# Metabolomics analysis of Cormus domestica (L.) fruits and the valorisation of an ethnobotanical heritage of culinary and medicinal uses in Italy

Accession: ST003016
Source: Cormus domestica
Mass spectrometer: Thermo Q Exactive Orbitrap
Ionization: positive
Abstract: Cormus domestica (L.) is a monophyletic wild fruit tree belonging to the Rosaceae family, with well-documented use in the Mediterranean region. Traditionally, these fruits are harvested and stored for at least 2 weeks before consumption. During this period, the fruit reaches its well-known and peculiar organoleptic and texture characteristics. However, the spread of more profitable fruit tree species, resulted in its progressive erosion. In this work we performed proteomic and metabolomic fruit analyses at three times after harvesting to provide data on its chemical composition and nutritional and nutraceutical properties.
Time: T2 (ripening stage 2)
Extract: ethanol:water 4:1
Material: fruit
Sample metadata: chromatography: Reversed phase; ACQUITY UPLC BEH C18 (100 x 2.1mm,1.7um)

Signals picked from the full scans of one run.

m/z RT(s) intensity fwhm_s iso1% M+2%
217.1432 485 3.0e6 4 10 -
383.1675 485 1.4e6 3 22 -
247.1666 485 1.4e6 4 - -
115.0388 485 1.2e6 35 - -
346.3101 486 4.0e6 3 23 -
267.1928 486 2.8e6 3 18 -
261.1459 486 2.0e6 3 15 -
162.9915 486 1.2e6 3 - -
223.1677 487 2.0e6 5 14 -
245.1509 487 1.8e6 5 18 -
239.1633 487 1.3e6 5 - -
251.1614 488 2.8e6 3 14 -
291.1565 488 1.9e6 3 18 -
269.1745 488 1.4e6 4 - -
348.3258 489 5.3e6 5 26 -
527.3341 489 1.1e6 4 36 -
383.2037 490 1.2e6 4 22 -
183.9757 490 2.9e6 244 - -
319.1514 490 3.5e6 3 18 -
297.1694 490 3.2e6 3 17 -
330.1673 490 1.5e6 3 19 -
127.9791 491 2.0e6 170 - -
308.1853 491 1.7e6 3 22 -
367.1724 491 1.3e6 4 21 -
253.1407 492 1.3e6 4 - -
203.0487 492 1.3e6 11 - -
249.2058 492 1.6e6 4 - -
246.2425 492 1.3e6 3 - -
194.1174 493 1.3e6 4 - -
346.3102 493 4.0e6 3 25 -
271.1878 493 7.1e6 4 13 -
288.9894 493 1.2e6 222 - -
125.9861 494 4.6e6 95 - -
348.9898 494 1.5e6 4 - -
350.9868 494 1.4e6 4 - -
327.0079 494 1.3e6 3 - -
329.0049 494 1.3e6 3 - -
255.1564 495 6.3e6 3 12 -
171.1377 495 1.3e6 4 - -
277.1432 495 1.1e6 3 - -
317.1357 496 4.8e6 3 19 -
139.0544 496 1.3e6 182 - -
237.1457 496 2.3e6 4 13 -
197.1507 496 1.8e6 3 - -
185.9745 496 2.0e6 244 - -
311.1828 496 1.2e6 4 - -
172.1693 497 2.4e6 4 - -
461.2353 497 1.3e6 3 22 -
267.1564 498 2.6e6 4 14 -
259.0939 498 2.5e6 3 14 -
348.3258 498 2.9e6 3 25 -
249.1822 499 3.0e6 3 14 -
163.0388 499 1.4e6 4 - -
276.2684 499 3.3e6 3 23 -
253.1796 499 2.5e6 4 18 -
227.2002 499 1.8e6 3 15 -
275.1615 499 4.3e6 3 16 -
409.2193 499 1.4e6 11 24 -
235.1689 499 1.0e6 4 - -
263.1252 500 1.8e6 3 - -
181.1221 500 1.1e6 4 - -
162.9914 500 1.2e6 14 - -
527.3339 501 4.0e6 4 33 8
173.9847 501 5.1e6 58 - -
346.3101 501 4.9e6 3 28 -
351.2140 501 1.1e6 12 - -
299.1827 502 2.4e6 3 15 -
140.0680 502 1.6e6 100 - -
203.0487 502 1.4e6 5 - -
141.9584 503 3.4e6 106 - -
151.9495 503 1.9e6 244 - -
351.1776 503 1.4e6 3 18 -
145.0494 504 7.4e6 9 - -
255.1564 504 6.2e6 4 13 -
187.1327 504 1.3e6 4 - -
191.1792 504 1.1e6 3 - -
348.3258 504 3.0e6 3 23 -
244.2269 504 1.6e6 3 18 -
201.1483 504 1.2e6 4 - -
267.1564 505 1.3e6 3 - -
203.0487 505 1.2e6 3 - -
385.2194 506 2.2e6 3 21 -
249.1459 507 8.0e6 3 12 -
309.2034 507 5.6e6 3 16 -
227.1639 507 2.7e6 3 15 -
307.1878 507 1.6e6 6 - -
209.1535 507 1.2e6 4 - -
125.9861 508 4.3e6 2 - -
343.2089 508 1.1e6 3 23 -
351.1775 508 1.4e6 3 20 -
277.1791 509 1.3e6 4 - -
317.1722 510 3.1e6 3 20 -
253.1408 510 8.4e6 3 13 -
143.1065 510 3.9e6 3 8 -
415.2112 511 2.8e6 3 28 -
432.2377 511 1.4e6 3 29 -
437.1931 511 9.1e6 3 27 5
125.9861 511 4.4e6 6 - -
203.0487 511 1.7e6 4 - -
453.1671 511 1.3e6 3 32 -
252.2320 511 5.0e6 3 18 -
348.3258 512 3.6e6 3 28 -
162.9914 512 1.2e6 13 - -
145.0494 512 7.5e6 14 - -
346.3102 512 5.3e6 3 25 -
306.2637 512 1.3e6 3 - -
307.2242 513 4.2e6 3 19 -
181.1221 513 1.3e6 3 - -
105.0334 513 2.6e6 3 - -
228.2320 513 1.2e6 3 - -
245.1146 514 7.5e6 3 14 -
263.1615 514 1.2e6 4 - -
167.0702 514 1.1e6 3 - -
118.9789 514 6.1e6 200 - -
341.1568 516 5.6e6 3 17 -
203.0488 516 1.2e6 2 - -
309.2035 516 2.6e6 4 20 -
265.1773 516 1.1e6 6 - -
275.1615 517 2.5e6 3 16 -
615.4034 517 1.9e6 3 39 -
253.1796 517 1.7e6 3 15 -
637.3851 517 1.2e6 3 37 -
327.1784 517 1.1e6 3 25 -
308.1852 517 1.1e6 3 - -
162.9915 518 1.3e6 73 - -
141.9584 518 3.2e6 2 - -
231.1588 518 2.0e6 3 13 -
253.1408 519 5.5e6 3 14 -
281.1721 519 1.2e6 3 - -
160.0053 519 1.1e6 128 - -
125.9861 519 4.2e6 11 - -
335.2190 519 4.0e6 4 19 -
129.1272 519 2.7e6 3 9 -
313.2370 519 1.1e6 4 - -
299.1616 520 4.4e6 3 18 -
221.1170 520 2.6e6 3 13 -
277.1795 520 1.7e6 3 18 -
249.1822 520 1.5e6 7 - -
221.1507 520 1.4e6 3 - -
111.1167 520 3.9e6 3 9 -
274.2738 520 1.4e6 3 20 -
349.1983 520 1.4e6 3 - -
267.1564 520 1.4e6 3 - -
199.1691 520 4.8e6 3 13 -
348.3258 520 4.3e6 3 26 -
251.1978 520 1.4e6 4 - -
217.1796 520 1.1e6 3 - -
172.1693 523 2.9e6 3 9 -
129.0520 523 4.3e6 102 7 -
290.2840 523 1.8e6 3 19 -
273.1095 524 1.1e6 2 - -
317.2085 524 1.1e6 3 - -
132.9581 524 5.1e6 244 - -
141.9584 525 3.1e6 6 - -
119.0848 525 1.7e6 1 - -
338.2606 525 1.8e6 9 26 34
460.2690 525 1.0e7 4 30 5
144.9480 525 2.9e6 145 - -
474.2847 526 9.0e6 3 28 6
346.3103 526 7.1e6 3 24 -
243.0958 526 3.9e6 3 - -
135.0801 526 3.8e6 2 11 -
867.3710 526 3.8e6 3 44 20
488.3003 526 2.2e6 3 38 -
505.1806 526 1.6e6 3 29 -
119.0852 526 5.4e6 3 10 -
499.1636 526 2.9e6 3 27 -
515.1359 526 1.1e6 3 36 35
476.2640 526 5.8e6 3 28 5
446.2535 526 5.5e6 3 25 -
462.2483 526 3.3e6 3 29 -
444.2377 526 3.0e6 3 30 -
281.1382 526 2.9e6 3 18 -
846.4418 526 2.7e6 3 55 16
523.1302 526 1.9e6 3 28 46
227.0823 526 1.1e6 3 - -
107.0854 526 1.1e6 4 - -
455.1654 527 1.1e6 4 34 -
614.4410 527 2.2e6 2 40 -
348.3258 529 5.1e6 3 26 -
318.2789 529 2.0e6 3 26 -
419.2399 530 1.2e6 3 26 -
207.1351 530 1.1e6 3 - -
223.1665 531 3.1e6 3 11 -
509.3236 531 1.9e6 3 32 -
231.2459 531 1.4e6 2 - -
186.2214 531 1.2e6 3 - -
252.2295 531 7.0e6 3 15 -
338.2605 531 1.7e6 3 - -
212.2371 531 1.2e6 3 - -
323.2190 532 3.3e6 4 23 -
141.9584 532 2.8e6 7 - -
301.2847 532 1.4e6 3 - -
527.3341 532 1.3e6 3 30 -
173.9847 533 4.3e6 4 - -
296.2194 533 2.6e6 3 14 -
186.1850 533 1.6e6 3 - -
228.1957 533 1.1e6 3 - -
241.1769 533 1.5e6 3 - -
361.1980 534 1.1e6 3 25 -
